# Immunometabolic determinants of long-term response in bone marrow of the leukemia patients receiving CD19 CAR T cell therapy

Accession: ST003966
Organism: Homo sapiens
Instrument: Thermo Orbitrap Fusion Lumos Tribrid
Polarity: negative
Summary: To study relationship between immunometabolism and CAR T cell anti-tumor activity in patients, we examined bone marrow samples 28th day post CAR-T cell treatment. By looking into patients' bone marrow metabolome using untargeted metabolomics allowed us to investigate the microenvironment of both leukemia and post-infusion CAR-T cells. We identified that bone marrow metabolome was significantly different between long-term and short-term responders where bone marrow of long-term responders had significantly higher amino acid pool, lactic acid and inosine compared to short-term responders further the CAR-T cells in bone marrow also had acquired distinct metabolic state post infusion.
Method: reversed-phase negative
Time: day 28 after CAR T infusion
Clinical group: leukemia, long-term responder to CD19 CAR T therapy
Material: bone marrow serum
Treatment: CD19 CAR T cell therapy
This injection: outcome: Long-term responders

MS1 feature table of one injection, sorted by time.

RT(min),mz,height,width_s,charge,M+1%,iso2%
2.72,209.8338,2.1e5,79,-,-,-
2.78,197.8082,7.2e5,43,-,-,-
2.78,195.8112,5.4e5,46,-,-,-
2.78,199.8050,3.4e5,43,-,-,-
2.81,315.8642,4.1e5,120,-,-,-
2.84,207.8368,6.4e5,79,-,-,-
2.92,121.0445,3.1e5,110,-,-,-
2.96,229.8744,2.2e5,89,-,-,-
3.00,239.9031,4.5e5,120,-,-,-
3.00,190.9286,4.3e5,123,-,-,-
3.04,181.0368,5.9e5,6,1,7,-
3.28,131.0350,1.0e6,6,1,5,-
3.28,238.9678,2.0e5,5,-,-,-
3.29,334.9116,2.4e5,89,-,-,-
3.49,146.9386,4.0e5,125,-,-,-
3.59,416.1793,9.1e5,6,1,18,-
3.81,165.0418,2.1e5,6,-,-,-
3.85,365.1356,2.4e5,6,1,24,-
3.85,328.8947,2.2e5,89,-,-,-
3.98,161.9868,2.9e5,13,-,-,-
4.01,268.9783,3.2e5,11,1,9,10
4.02,183.0276,2.4e5,11,-,-,-
4.13,117.0557,2.6e5,8,-,-,-
4.17,438.0872,1.1e6,6,-,-,-
4.17,439.0901,6.6e5,6,1,20,7
4.17,233.0626,6.3e5,7,1,7,-
4.17,232.0592,5.7e5,7,-,-,-
4.17,293.0142,4.7e5,8,1,8,6
4.17,292.0109,4.5e5,8,-,-,-
4.17,429.0722,4.5e5,6,-,-,-
4.17,437.0843,4.5e5,6,-,-,-
4.17,430.0770,4.1e5,6,-,-,-
4.17,368.9954,3.8e5,9,1,14,12
4.17,273.0077,3.6e5,8,1,10,-
4.17,290.0152,3.6e5,8,-,-,-
4.17,291.0184,3.5e5,8,1,15,-
4.17,272.0044,3.3e5,8,-,-,-
4.17,367.9924,3.3e5,9,-,-,-
4.17,295.0331,3.2e5,8,1,13,-
4.17,311.0055,3.0e5,9,-,-,-
